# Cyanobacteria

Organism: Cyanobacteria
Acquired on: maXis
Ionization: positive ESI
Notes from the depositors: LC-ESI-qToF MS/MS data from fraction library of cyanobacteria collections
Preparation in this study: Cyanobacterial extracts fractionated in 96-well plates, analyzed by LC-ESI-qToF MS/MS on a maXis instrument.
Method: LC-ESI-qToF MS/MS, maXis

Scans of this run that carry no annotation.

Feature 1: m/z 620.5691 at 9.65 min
115.088 (0.194)
123.119 (0.231)
126.055 (0.182)
137.066 (0.165)
142.935 (0.182)
166.086 (0.182)
210.189 (0.161)
211.157 (0.182)
241.196 (0.202)
266.141 (0.169)
306.239 (0.236)
356.926 (0.161)
376.189 (0.231)
385.359 (0.173)
407.486 (0.165)
414.866 (0.173)
455.265 (0.190)
473.357 (0.182)
483.283 (0.169)
529.753 (0.182)
545.267 (0.169)
567.302 (0.190)
575.020 (0.227)
577.695 (0.186)
579.312 (0.182)
585.401 (0.161)
591.269 (0.190)
605.281 (0.165)
605.388 (0.182)
605.648 (0.169)
610.146 (0.161)
617.420 (0.211)
618.312 (0.169)
618.438 (1.000)
618.785 (0.227)

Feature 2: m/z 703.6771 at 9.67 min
158.961 (0.920)
188.059 (0.530)
217.199 (0.490)
226.954 (0.930)
238.100 (0.710)
249.008 (0.470)
264.168 (0.520)
277.249 (0.470)
289.256 (0.450)
301.159 (0.550)
310.183 (0.510)
320.158 (0.530)
361.247 (0.460)
362.933 (0.500)
363.929 (0.460)
386.673 (0.530)
389.868 (0.470)
419.291 (0.470)
430.915 (0.870)
436.286 (0.440)
439.146 (0.450)
456.372 (0.440)
461.301 (0.440)
479.363 (0.490)
493.289 (0.440)
512.728 (0.500)
539.303 (0.470)
566.888 (0.520)
590.423 (0.510)
591.359 (0.480)
624.373 (0.550)
683.564 (0.710)
687.485 (0.530)
700.572 (0.680)
701.399 (1.000)
701.572 (0.920)

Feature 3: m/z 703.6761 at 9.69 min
132.981 (0.250)
152.113 (0.301)
158.976 (0.275)
175.130 (0.260)
179.792 (0.265)
208.178 (0.291)
217.193 (0.281)
226.952 (0.887)
233.113 (0.255)
302.919 (0.265)
371.280 (0.286)
383.354 (0.250)
393.297 (0.281)
415.174 (0.245)
430.909 (0.592)
431.173 (0.296)
435.281 (0.337)
438.867 (0.270)
456.363 (0.495)
456.394 (0.291)
555.868 (0.281)
563.475 (0.281)
564.775 (0.296)
566.889 (0.296)
591.352 (0.291)
620.903 (0.367)
621.389 (0.250)
634.435 (0.275)
659.378 (0.260)
671.520 (0.270)
682.561 (0.801)
683.555 (0.362)
700.571 (1.000)
701.356 (0.250)
701.452 (0.347)
701.566 (0.740)

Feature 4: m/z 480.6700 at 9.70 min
107.085 (0.412)
167.083 (0.471)
168.005 (0.370)
191.147 (0.353)
208.189 (0.345)
228.233 (0.647)
228.262 (0.345)
229.240 (0.395)
255.174 (0.328)
256.262 (1.000)
256.294 (0.336)
257.269 (0.403)
258.142 (0.311)
260.070 (0.311)
270.312 (0.403)
273.096 (0.319)
284.296 (0.311)
288.201 (0.336)
305.171 (0.446)
307.864 (0.387)
346.397 (0.353)
361.133 (0.336)
371.346 (0.345)
397.281 (0.311)
405.320 (0.395)
434.252 (0.370)
440.519 (0.370)
446.784 (0.387)
448.472 (0.521)
453.416 (0.328)
464.516 (0.302)
475.398 (0.319)
478.324 (0.488)
479.154 (0.302)

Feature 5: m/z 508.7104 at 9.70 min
111.045 (0.572)
169.170 (0.772)
195.000 (0.543)
199.157 (0.629)
218.927 (0.600)
243.205 (0.500)
256.265 (0.900)
259.083 (0.529)
270.312 (0.500)
284.333 (0.543)
306.887 (0.543)
308.902 (0.572)
351.213 (0.543)
367.129 (0.529)
392.245 (0.529)
407.205 (0.657)
425.035 (0.943)
426.813 (0.643)
444.160 (0.629)
449.227 (0.829)
473.651 (0.772)
473.825 (0.629)
493.444 (0.629)
503.180 (0.629)
505.438 (0.500)
506.424 (0.586)
506.520 (1.000)
506.556 (0.600)

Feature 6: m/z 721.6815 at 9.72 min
109.104 (0.231)
116.068 (0.400)
123.117 (0.204)
141.065 (0.220)
191.136 (0.275)
202.153 (0.239)
280.102 (0.204)
290.255 (0.263)
291.188 (0.275)
348.254 (0.247)
381.164 (0.376)
391.248 (0.212)
397.357 (0.235)
409.202 (0.200)
435.283 (1.000)
436.283 (0.725)
451.277 (0.412)
491.383 (0.204)
493.290 (0.239)
507.299 (0.710)
549.350 (0.369)
550.348 (0.267)
563.376 (0.431)
570.438 (0.259)
605.416 (0.216)
616.456 (0.231)
633.403 (0.381)
635.422 (0.302)
647.418 (0.283)
685.419 (0.204)
687.484 (0.212)
696.774 (0.227)
703.491 (0.298)
719.465 (0.227)
719.511 (0.443)
719.602 (0.212)

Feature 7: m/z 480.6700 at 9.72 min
133.091 (0.338)
153.089 (0.367)
228.229 (1.000)
230.242 (0.360)
236.054 (0.439)
252.104 (0.324)
253.154 (0.381)
256.259 (0.964)
256.294 (0.281)
257.063 (0.259)
258.283 (0.388)
270.279 (0.353)
288.928 (0.252)
298.307 (0.324)
302.179 (0.317)
367.140 (0.309)
383.717 (0.288)
402.286 (0.381)
449.004 (0.266)
455.210 (0.259)
464.512 (0.353)
465.941 (0.317)
475.385 (0.331)
477.319 (0.245)
478.244 (0.273)
478.309 (0.230)

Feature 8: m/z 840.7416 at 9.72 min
149.022 (0.349)
200.947 (0.362)
225.123 (0.295)
226.950 (0.638)
252.145 (0.295)
275.172 (0.309)
331.076 (0.382)
358.315 (0.289)
415.146 (0.295)
430.912 (0.477)
439.150 (0.302)
448.894 (0.289)
485.411 (0.302)
498.305 (0.369)
549.311 (0.295)
566.880 (0.356)
568.915 (0.302)
625.388 (0.537)
627.394 (0.295)
634.868 (0.429)
651.405 (1.000)
674.545 (0.309)
683.232 (0.322)
686.367 (0.336)
698.693 (0.289)
702.869 (0.362)
712.413 (0.329)
753.417 (0.295)
770.857 (0.369)
807.531 (0.530)
808.516 (0.315)
823.843 (0.362)
826.500 (0.302)
833.344 (0.322)
837.588 (0.322)
838.550 (0.477)

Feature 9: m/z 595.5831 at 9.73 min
143.073 (0.570)
144.075 (0.377)
159.077 (0.395)
169.061 (0.368)
177.113 (0.482)
178.136 (0.526)
184.891 (0.377)
206.159 (0.386)
210.115 (0.386)
221.078 (0.500)
225.165 (0.439)
252.237 (0.351)
254.136 (0.368)
282.170 (0.342)
288.181 (1.000)
359.200 (0.368)
377.216 (0.351)
458.787 (0.588)
462.160 (0.351)
471.333 (0.360)
491.899 (0.377)
494.575 (0.421)
499.452 (0.377)
516.895 (0.368)
551.351 (0.368)
559.345 (0.368)
566.331 (0.430)
571.552 (0.474)
577.475 (0.421)
583.294 (0.482)
587.400 (0.702)
587.902 (0.614)
593.056 (0.509)

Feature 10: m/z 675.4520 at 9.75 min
251.132 (0.128)
306.240 (0.174)
472.913 (0.131)
476.237 (0.126)
499.203 (0.174)
510.793 (0.131)
520.237 (0.146)
529.254 (0.224)
530.260 (0.463)
531.257 (0.164)
549.282 (0.436)
561.183 (0.126)
565.282 (0.506)
565.332 (0.136)
566.274 (0.131)
567.286 (0.144)
571.292 (0.194)
573.241 (0.368)
574.251 (0.144)
583.227 (0.146)
584.240 (0.516)
585.238 (0.579)
587.266 (0.690)
588.271 (1.000)
589.273 (0.519)
589.482 (0.169)
600.225 (0.149)
615.252 (0.335)
625.244 (0.196)
626.554 (0.212)
642.430 (0.204)
642.921 (0.151)
643.251 (0.159)
672.577 (0.280)
673.406 (0.234)
673.572 (0.234)

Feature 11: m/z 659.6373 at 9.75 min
182.083 (0.584)
185.127 (0.560)
187.111 (0.524)
226.951 (0.584)
237.245 (0.524)
255.146 (0.524)
261.143 (0.488)
270.240 (0.524)
290.069 (0.488)
306.250 (0.500)
315.151 (1.000)
337.932 (0.512)
338.210 (0.524)
360.220 (0.690)
371.235 (0.500)
383.355 (0.619)
387.362 (0.643)
423.237 (0.524)
456.260 (0.726)
457.123 (0.524)
471.265 (0.607)
478.249 (0.536)
504.229 (0.786)
506.234 (0.524)
549.414 (0.512)
552.394 (0.488)
561.899 (0.678)
569.299 (0.500)
573.757 (0.596)
592.807 (0.524)
628.511 (0.536)
640.587 (0.572)
656.299 (0.929)
657.368 (0.762)
657.415 (0.500)
657.553 (0.596)

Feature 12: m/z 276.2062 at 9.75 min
182.085 (0.030)
195.093 (0.024)
201.090 (0.035)
202.098 (0.059)
209.106 (0.048)
210.112 (0.040)
214.095 (0.026)
215.085 (0.025)
216.112 (0.048)
217.121 (0.029)
223.103 (0.041)
224.091 (0.025)
230.111 (0.175)
231.113 (0.025)
232.105 (0.023)
236.094 (0.041)
237.100 (0.087)
239.117 (0.095)
246.125 (0.326)
251.118 (1.000)
252.121 (0.102)
260.123 (0.279)
261.126 (0.037)

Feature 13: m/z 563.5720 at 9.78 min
95.865 (0.203)
109.083 (0.223)
131.086 (0.279)
131.866 (0.284)
158.967 (0.239)
163.107 (0.254)
166.091 (0.228)
191.097 (0.203)
204.187 (0.239)
221.120 (0.233)
226.951 (0.279)
232.127 (0.213)
259.198 (0.203)
285.242 (0.482)
301.142 (0.193)
314.741 (0.249)
335.258 (0.203)
336.255 (0.294)
341.342 (0.223)
358.269 (0.279)
362.924 (0.371)
373.450 (0.203)
393.227 (0.228)
446.831 (0.213)
465.258 (0.284)
513.309 (0.203)
521.219 (0.233)
527.909 (0.203)
533.951 (0.208)
539.816 (0.208)
545.475 (0.203)
546.469 (0.213)
550.127 (0.213)
560.370 (0.239)
561.407 (1.000)
561.512 (0.208)

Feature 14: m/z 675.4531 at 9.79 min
226.953 (0.104)
466.530 (0.108)
501.235 (0.108)
503.249 (0.098)
511.208 (0.098)
513.184 (0.098)
513.236 (0.105)
520.225 (0.120)
529.253 (0.171)
555.233 (0.182)
565.282 (0.558)
566.277 (0.198)
567.289 (0.098)
572.255 (0.105)
573.245 (0.215)
574.248 (0.096)
583.230 (0.232)
584.238 (0.570)
585.240 (0.217)
586.248 (0.153)
587.262 (0.840)
588.268 (1.000)
589.272 (0.341)
591.317 (0.095)
593.280 (0.099)
600.235 (0.095)
615.257 (0.176)
616.267 (0.116)
642.524 (0.102)
643.250 (0.215)
644.245 (0.122)
672.519 (0.104)
672.591 (0.194)
673.241 (0.143)
673.577 (0.158)
675.451 (0.212)

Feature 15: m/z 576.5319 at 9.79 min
133.098 (0.323)
155.104 (0.346)
197.137 (0.323)
210.116 (0.361)
232.126 (0.354)
257.104 (0.315)
266.215 (0.315)
276.155 (0.346)
283.274 (0.416)
322.233 (0.400)
421.252 (0.361)
421.366 (0.462)
439.757 (0.377)
442.867 (0.346)
480.221 (0.315)
498.726 (0.446)
506.828 (0.323)
540.342 (0.546)
543.408 (0.361)
546.283 (0.346)
557.395 (0.392)
561.610 (0.408)
565.407 (0.385)
568.866 (0.354)
573.252 (0.831)
573.438 (1.000)
573.902 (0.523)
574.247 (0.839)
574.289 (0.577)
574.408 (0.731)
574.462 (0.692)
574.524 (0.323)
574.902 (0.385)

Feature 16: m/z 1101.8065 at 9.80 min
197.137 (0.025)
224.281 (0.022)
226.947 (0.074)
455.332 (0.023)
514.688 (0.021)
532.104 (0.021)
532.393 (0.024)
551.263 (1.000)
551.369 (0.021)
552.267 (0.528)
552.636 (0.022)
553.267 (0.113)
554.280 (0.023)
555.773 (0.022)
560.823 (0.022)
563.413 (0.020)
585.414 (0.025)
596.238 (0.020)
642.227 (0.021)
673.282 (0.023)
675.272 (0.046)
689.199 (0.020)
691.261 (0.021)
726.345 (0.020)
941.824 (0.024)
969.825 (0.021)
990.612 (0.021)
1099.690 (0.031)

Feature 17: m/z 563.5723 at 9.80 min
93.076 (0.290)
159.081 (0.382)
192.100 (0.321)
206.101 (0.298)
226.949 (0.466)
254.136 (0.382)
255.088 (0.420)
261.220 (0.298)
270.086 (0.290)
276.106 (0.428)
284.121 (0.290)
284.303 (0.382)
313.175 (0.328)
326.292 (0.389)
333.178 (0.328)
335.214 (0.374)
336.229 (0.344)
362.925 (0.916)
394.861 (0.328)
403.919 (0.298)
439.341 (0.580)
466.528 (0.450)
485.340 (0.305)
492.114 (0.336)
493.302 (0.328)
520.569 (0.412)
532.861 (0.351)
543.380 (0.351)
544.475 (0.435)
545.409 (0.389)
560.135 (0.298)
560.451 (0.336)
560.893 (0.313)
561.332 (0.519)
561.372 (0.420)
561.417 (1.000)

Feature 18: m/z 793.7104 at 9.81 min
104.016 (0.186)
109.101 (0.217)
207.203 (0.170)
216.141 (1.000)
217.141 (0.182)
323.183 (0.178)
325.104 (0.170)
372.177 (0.198)
419.323 (0.178)
423.174 (0.178)
437.338 (0.170)
444.247 (0.209)
463.319 (0.194)
463.371 (0.221)
487.987 (0.190)
499.024 (0.178)
500.398 (0.170)
546.306 (0.186)
581.360 (0.391)
588.982 (0.182)
592.810 (0.186)
607.374 (0.530)
608.388 (0.221)
619.485 (0.209)
633.439 (0.209)
654.203 (0.194)
659.537 (0.209)
736.531 (0.178)
752.182 (0.174)
757.074 (0.178)
761.619 (0.182)
772.596 (0.178)
776.611 (0.194)
778.608 (0.213)
790.580 (0.229)
791.563 (0.229)

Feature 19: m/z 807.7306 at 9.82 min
133.117 (0.676)
149.129 (0.662)
151.108 (0.779)
164.082 (0.706)
172.146 (0.706)
184.991 (0.647)
226.948 (0.897)
230.124 (0.662)
265.965 (0.603)
287.243 (0.618)
314.277 (0.618)
331.148 (0.735)
349.023 (0.603)
413.363 (0.647)
419.315 (0.662)
430.916 (0.618)
457.271 (0.647)
488.425 (0.706)
489.479 (0.765)
496.277 (0.823)
496.725 (0.809)
497.350 (0.691)
499.571 (0.632)
507.335 (0.647)
511.268 (0.603)
521.255 (0.618)
536.879 (0.706)
551.286 (1.000)
569.831 (0.823)
596.433 (0.647)
634.582 (0.647)
636.844 (0.750)
651.728 (0.603)
715.565 (0.809)
722.394 (0.603)
765.320 (0.603)

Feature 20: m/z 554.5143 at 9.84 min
157.093 (0.052)
210.114 (0.048)
298.180 (0.059)
354.371 (0.051)
358.766 (0.048)
411.307 (0.047)
417.745 (0.070)
424.301 (0.054)
440.135 (0.050)
458.936 (0.052)
463.217 (0.061)
493.261 (0.051)
526.862 (0.069)
543.376 (0.139)
543.872 (0.115)
544.384 (0.135)
544.873 (0.051)
551.108 (0.054)
551.265 (1.000)
551.353 (0.060)
551.629 (0.094)
551.894 (0.203)
552.269 (0.979)
552.393 (0.192)
552.834 (0.060)
552.897 (0.138)

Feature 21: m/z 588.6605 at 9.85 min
115.086 (0.688)
159.114 (0.427)
164.067 (0.458)
184.886 (0.438)
215.139 (0.396)
218.077 (0.438)
226.957 (0.917)
282.277 (0.479)
306.124 (0.573)
314.847 (0.510)
322.805 (0.510)
333.212 (0.719)
357.204 (0.500)
383.171 (0.396)
386.841 (0.427)
387.291 (0.427)
500.288 (0.469)
503.265 (0.438)
503.461 (0.563)
509.264 (0.427)
512.484 (0.469)
525.762 (0.563)
533.386 (0.469)
543.863 (0.438)
544.012 (0.427)
553.375 (0.875)
553.867 (0.510)
554.369 (1.000)
554.875 (0.917)
555.373 (0.625)
555.873 (0.469)
575.325 (0.490)
585.208 (0.438)
585.380 (0.469)
585.416 (0.438)
586.376 (0.458)

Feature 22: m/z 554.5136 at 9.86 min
199.123 (0.081)
207.168 (0.078)
214.180 (0.075)
223.100 (0.120)
276.146 (0.074)
283.119 (0.164)
306.270 (0.070)
341.345 (0.081)
380.224 (0.070)
417.237 (0.075)
508.541 (0.097)
519.367 (0.221)
520.367 (0.109)
522.777 (0.071)
523.287 (0.081)
524.831 (0.077)
525.246 (0.070)
537.381 (0.190)
538.376 (0.070)
543.383 (0.203)
543.871 (0.093)
544.373 (0.074)
545.395 (0.070)
551.265 (0.764)
551.359 (0.088)
551.450 (0.100)
551.628 (0.140)
551.896 (0.163)
552.268 (1.000)
552.393 (0.214)
552.458 (0.097)

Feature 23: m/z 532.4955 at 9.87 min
123.079 (0.362)
147.051 (0.295)
173.123 (0.295)
177.118 (0.349)
184.888 (0.262)
192.061 (0.268)
205.083 (0.288)
226.950 (0.752)
235.058 (0.295)
236.053 (0.356)
254.148 (0.409)
256.186 (0.302)
273.178 (0.295)
336.257 (0.503)
375.359 (0.309)
395.724 (0.349)
490.725 (0.383)
512.605 (0.288)
517.504 (0.268)
521.359 (0.530)
521.400 (0.302)
523.424 (0.275)
528.791 (0.302)
529.357 (0.470)
529.882 (0.866)
530.165 (0.342)
530.385 (0.302)
530.527 (1.000)
530.739 (0.315)
530.848 (0.329)
530.928 (0.322)

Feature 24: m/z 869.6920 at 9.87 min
60.940 (0.630)
218.021 (0.435)
244.967 (0.426)
321.868 (0.593)
401.196 (0.435)
404.207 (0.435)
443.250 (0.491)
489.130 (0.417)
544.318 (0.426)
554.250 (0.537)
564.750 (0.417)
583.237 (0.593)
603.279 (0.417)
611.459 (0.908)
637.939 (0.435)
658.480 (0.435)
658.791 (0.463)
704.409 (0.491)
716.075 (0.445)
766.477 (0.417)
782.467 (0.500)
783.453 (0.435)
799.534 (0.445)
809.450 (1.000)
810.459 (0.519)
823.070 (0.491)
826.478 (0.546)
838.493 (0.621)
851.459 (0.732)
852.479 (0.509)
865.552 (0.509)
866.601 (0.602)
866.669 (0.481)
867.444 (0.463)
867.528 (0.481)
867.565 (0.621)

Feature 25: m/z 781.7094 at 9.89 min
152.948 (0.102)
184.069 (0.102)
197.098 (0.118)
226.947 (0.147)
243.090 (0.106)
263.091 (0.118)
315.110 (0.120)
329.114 (0.161)
357.147 (0.242)
404.275 (0.104)
409.331 (0.115)
429.170 (0.124)
429.319 (0.109)
491.368 (0.143)
495.292 (0.364)
496.296 (0.133)
497.310 (0.104)
528.414 (0.104)
541.301 (0.109)
550.756 (0.124)
567.311 (1.000)
568.317 (0.174)
569.321 (0.314)
607.445 (0.115)
609.418 (0.129)
639.361 (0.129)
640.388 (0.111)
652.380 (0.163)
688.363 (0.127)
708.465 (0.127)
716.277 (0.106)
738.514 (0.104)
763.491 (0.238)
765.507 (0.109)
779.485 (0.172)
779.634 (0.253)

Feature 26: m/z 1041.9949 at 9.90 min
169.118 (0.306)
226.954 (1.000)
243.936 (0.250)
281.331 (0.244)
317.209 (0.262)
329.260 (0.256)
365.004 (0.275)
405.207 (0.256)
432.143 (0.238)
437.271 (0.312)
479.401 (0.256)
508.567 (0.269)
511.502 (0.356)
521.545 (0.238)
523.369 (0.319)
523.601 (0.244)
524.826 (0.362)
530.384 (0.287)
530.457 (0.250)
543.301 (0.256)
549.235 (0.250)
577.359 (0.238)
609.521 (0.256)
662.407 (0.244)
663.293 (0.300)
686.256 (0.337)
723.350 (0.250)
770.846 (0.275)
873.558 (0.262)
942.832 (0.244)
972.795 (0.262)
996.721 (0.281)
1013.627 (0.300)
1039.478 (0.250)
1039.688 (0.350)
1039.830 (0.394)

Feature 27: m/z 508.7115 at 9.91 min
131.951 (0.420)
188.103 (1.000)
201.119 (0.362)
210.114 (0.391)
221.134 (0.420)
226.948 (0.449)
227.056 (0.536)
232.129 (0.370)
238.164 (0.341)
254.142 (0.428)
257.264 (0.384)
276.161 (0.399)
284.296 (0.464)
297.088 (0.362)
306.894 (0.428)
358.261 (0.377)
373.207 (0.739)
373.710 (0.348)
438.254 (0.333)
465.785 (0.341)
484.407 (0.428)
492.549 (0.457)
499.371 (0.399)
499.866 (0.355)
506.315 (0.420)
506.429 (0.428)

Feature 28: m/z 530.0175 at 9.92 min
125.054 (0.489)
131.086 (0.455)
144.072 (0.613)
166.087 (0.511)
197.129 (0.557)
226.950 (0.511)
236.050 (0.523)
285.303 (0.500)
288.167 (0.613)
333.189 (0.568)
336.264 (0.500)
351.246 (0.421)
384.238 (0.511)
395.229 (0.829)
501.828 (0.602)
502.823 (0.489)
509.466 (0.443)
519.389 (0.432)
521.369 (1.000)
521.870 (0.829)
522.878 (0.511)
527.401 (0.716)
528.229 (0.477)
528.382 (0.443)

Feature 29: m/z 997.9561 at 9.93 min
100.081 (0.532)
133.084 (0.436)
170.874 (0.468)
222.097 (0.468)
224.070 (0.478)
312.106 (0.468)
315.231 (0.553)
340.386 (0.436)
362.926 (0.914)
388.851 (0.553)
433.178 (0.489)
442.186 (0.457)
465.224 (0.468)
467.328 (0.457)
467.533 (0.883)
469.287 (0.457)
471.277 (0.489)
474.387 (0.436)
494.577 (1.000)
495.603 (0.489)
496.569 (0.457)
508.222 (0.447)
508.281 (0.468)
521.305 (0.766)
522.591 (0.936)
523.305 (0.436)
523.594 (0.659)
528.260 (0.447)
555.230 (0.457)
660.330 (0.447)
703.343 (0.447)
777.377 (0.478)
791.537 (0.447)
797.814 (0.447)
942.606 (0.532)
995.604 (0.489)

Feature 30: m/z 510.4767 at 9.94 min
166.094 (0.025)
177.118 (0.023)
185.134 (0.026)
188.100 (0.027)
210.112 (0.025)
211.122 (0.025)
226.947 (0.033)
232.129 (0.046)
254.146 (0.026)
284.289 (0.029)
298.164 (0.038)
318.790 (0.028)
341.353 (0.026)
373.215 (0.061)
410.471 (0.029)
437.201 (0.028)
466.499 (0.024)
474.427 (0.023)
478.431 (0.031)
491.272 (0.025)
499.291 (0.025)
499.354 (0.064)
499.854 (0.097)
500.362 (0.043)
507.209 (0.026)
507.306 (0.061)
507.496 (0.028)
507.814 (0.023)
507.871 (0.058)
508.301 (0.036)
508.363 (0.069)
508.444 (0.033)
508.579 (1.000)

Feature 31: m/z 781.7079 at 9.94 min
169.082 (0.136)
180.080 (0.121)
181.083 (0.114)
210.083 (0.116)
226.959 (0.124)
227.950 (0.114)
262.934 (0.119)
280.241 (0.114)
357.157 (0.182)
373.107 (0.267)
426.295 (0.119)
430.272 (0.126)
454.212 (0.121)
457.204 (0.165)
469.081 (0.129)
474.418 (0.192)
477.317 (0.116)
495.291 (0.333)
496.292 (0.199)
506.184 (0.119)
510.275 (0.143)
511.253 (0.136)
511.300 (0.134)
525.259 (0.114)
553.291 (0.129)
567.311 (1.000)
569.337 (0.170)
610.370 (0.177)
651.370 (0.665)
652.369 (0.199)
653.390 (0.228)
751.647 (0.235)
763.499 (0.131)
778.614 (0.129)
779.510 (0.199)
779.572 (0.214)

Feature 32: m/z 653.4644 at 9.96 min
94.069 (0.151)
219.106 (0.154)
226.949 (0.338)
264.245 (0.154)
283.284 (0.162)
293.314 (0.176)
305.240 (0.162)
311.955 (0.176)
349.299 (0.173)
371.330 (0.162)
442.806 (0.173)
475.246 (0.162)
479.246 (0.342)
490.201 (0.165)
500.216 (0.169)
502.227 (0.151)
507.273 (0.188)
508.276 (0.154)
518.252 (0.151)
519.235 (0.169)
525.324 (0.162)
532.435 (0.173)
534.260 (0.261)
536.344 (0.188)
541.439 (0.158)
551.266 (0.566)
562.241 (0.213)
565.276 (0.224)
566.294 (1.000)
579.255 (0.302)
603.249 (0.173)
618.550 (0.158)
620.397 (0.158)
642.828 (0.154)
650.502 (0.206)
651.417 (0.257)

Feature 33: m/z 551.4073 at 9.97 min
110.037 (0.417)
131.040 (0.485)
135.082 (0.505)
135.117 (0.427)
177.110 (0.485)
188.097 (0.485)
192.981 (0.408)
200.068 (0.398)
245.192 (0.398)
262.186 (0.544)
275.217 (0.398)
277.225 (0.495)
282.902 (0.476)
296.252 (0.446)
298.348 (0.398)
335.978 (0.505)
410.347 (0.398)
418.879 (0.437)
434.198 (0.408)
438.237 (0.427)
461.294 (0.398)
463.196 (0.505)
478.228 (0.524)
486.354 (0.408)
492.257 (0.515)
501.231 (0.680)
519.232 (1.000)
522.250 (0.544)
523.227 (0.437)
542.301 (0.466)
548.371 (0.437)
548.853 (0.534)
549.143 (0.408)
549.264 (0.388)
549.343 (0.408)

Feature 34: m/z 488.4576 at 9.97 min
133.086 (0.328)
134.073 (0.304)
142.935 (0.376)
155.098 (0.416)
158.961 (0.336)
187.108 (0.336)
223.130 (0.360)
236.222 (0.448)
242.204 (0.424)
250.259 (0.352)
276.149 (0.480)
278.150 (0.376)
285.119 (0.416)
292.034 (0.392)
307.103 (0.408)
329.232 (0.464)
333.164 (0.344)
345.187 (0.304)
345.719 (0.360)
350.352 (0.344)
351.709 (0.352)
353.072 (0.328)
422.961 (0.344)
456.178 (0.352)
467.234 (0.320)
467.952 (0.416)
469.352 (0.376)
478.348 (0.360)
482.212 (0.368)
485.330 (1.000)
485.788 (0.328)
486.325 (0.344)
486.494 (0.312)
486.857 (0.312)

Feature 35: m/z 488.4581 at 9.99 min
188.122 (0.473)
226.953 (0.482)
243.214 (0.535)
276.163 (0.553)
328.182 (0.518)
351.195 (0.910)
351.667 (0.607)
352.206 (0.455)
387.208 (0.509)
442.196 (0.669)
443.341 (0.518)
477.341 (1.000)
477.846 (0.803)
478.340 (0.669)
482.202 (0.553)
485.289 (0.455)
485.348 (0.750)
485.473 (0.571)
485.799 (0.669)
485.857 (1.000)
486.219 (0.669)
486.348 (0.777)
486.810 (0.473)
486.850 (0.785)
488.453 (0.643)

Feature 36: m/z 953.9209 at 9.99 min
158.958 (0.580)
179.176 (0.519)
223.147 (0.617)
226.949 (1.000)
299.066 (0.556)
329.144 (0.481)
355.183 (0.593)
369.170 (0.543)
370.230 (0.494)
381.291 (0.469)
386.367 (0.531)
389.145 (0.556)
430.913 (0.481)
479.257 (0.605)
481.521 (0.506)
493.196 (0.654)
523.605 (0.691)
546.631 (0.494)
550.289 (0.716)
566.382 (0.556)
582.222 (0.531)
583.279 (0.630)
594.277 (0.654)
615.218 (0.519)
664.221 (0.481)
673.313 (0.531)
693.253 (0.531)
713.277 (0.593)
741.074 (0.469)
783.546 (0.506)
817.553 (0.753)
856.745 (0.481)
932.991 (0.642)
943.400 (0.494)
950.353 (0.469)
950.777 (0.580)

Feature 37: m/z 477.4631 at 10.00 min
101.074 (0.412)
103.982 (0.579)
124.934 (0.422)
127.150 (0.382)
134.089 (0.431)
141.057 (0.382)
186.045 (0.363)
210.111 (0.471)
217.102 (0.539)
221.141 (0.500)
228.232 (0.441)
232.126 (0.402)
254.139 (0.363)
256.966 (0.441)
257.270 (0.490)
284.091 (0.422)
348.700 (0.588)
350.031 (0.441)
351.201 (1.000)
360.332 (0.422)
371.161 (0.412)
377.211 (0.882)
385.226 (0.392)
387.263 (0.382)
412.312 (0.363)
412.983 (0.353)
422.241 (0.549)
435.322 (0.402)
436.447 (0.363)
437.239 (0.461)
454.772 (0.363)
475.215 (0.353)
475.250 (0.363)
475.412 (0.461)

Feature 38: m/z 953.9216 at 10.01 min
247.105 (0.662)
285.243 (0.662)
301.290 (0.595)
304.136 (0.541)
354.228 (0.649)
355.153 (0.635)
365.083 (0.595)
378.368 (0.595)
410.854 (0.581)
411.262 (0.541)
443.245 (0.541)
443.287 (0.595)
447.899 (0.554)
467.560 (0.581)
480.524 (0.595)
489.905 (0.946)
561.709 (0.649)
563.290 (0.595)
565.615 (0.568)
578.464 (0.730)
624.357 (0.622)
671.249 (0.608)
677.493 (0.581)
687.502 (0.581)
751.816 (0.608)
762.767 (1.000)
783.491 (0.635)
862.514 (0.554)
877.479 (0.757)
909.435 (0.878)
911.483 (0.554)
950.512 (0.784)
950.615 (0.595)
951.381 (0.717)
951.725 (0.771)
952.086 (0.635)

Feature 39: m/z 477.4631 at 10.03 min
95.089 (0.505)
133.082 (0.411)
158.962 (0.516)
221.140 (0.474)
235.201 (0.537)
247.240 (0.389)
256.260 (0.432)
264.229 (0.368)
270.276 (0.316)
277.185 (0.537)
297.095 (0.368)
298.317 (0.463)
305.157 (0.432)
316.242 (0.474)
329.184 (0.589)
330.127 (0.568)
344.403 (0.547)
351.207 (0.453)
361.326 (0.421)
380.418 (0.421)
416.171 (0.432)
417.373 (0.547)
435.309 (0.379)
462.433 (0.432)
462.917 (0.421)
467.823 (0.453)
473.209 (0.379)
474.322 (0.642)
475.325 (1.000)
475.436 (0.421)
475.805 (0.600)

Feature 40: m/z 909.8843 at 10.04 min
151.067 (0.322)
207.154 (0.355)
226.951 (1.000)
276.202 (0.330)
374.315 (0.363)
415.684 (0.372)
416.143 (0.347)
429.295 (0.347)
430.924 (0.355)
456.833 (0.322)
466.529 (0.347)
472.301 (0.339)
492.653 (0.413)
497.288 (0.380)
498.906 (0.388)
502.350 (0.322)
520.410 (0.339)
536.151 (0.322)
548.299 (0.372)
560.239 (0.322)
571.295 (0.397)
634.870 (0.966)
637.311 (0.388)
685.225 (0.388)
745.540 (0.421)
757.907 (0.372)
775.420 (0.339)
784.405 (0.454)
809.581 (0.413)
813.412 (0.330)
826.511 (0.330)
873.594 (0.339)
905.576 (0.562)
905.676 (0.339)
906.648 (0.529)
907.631 (0.454)
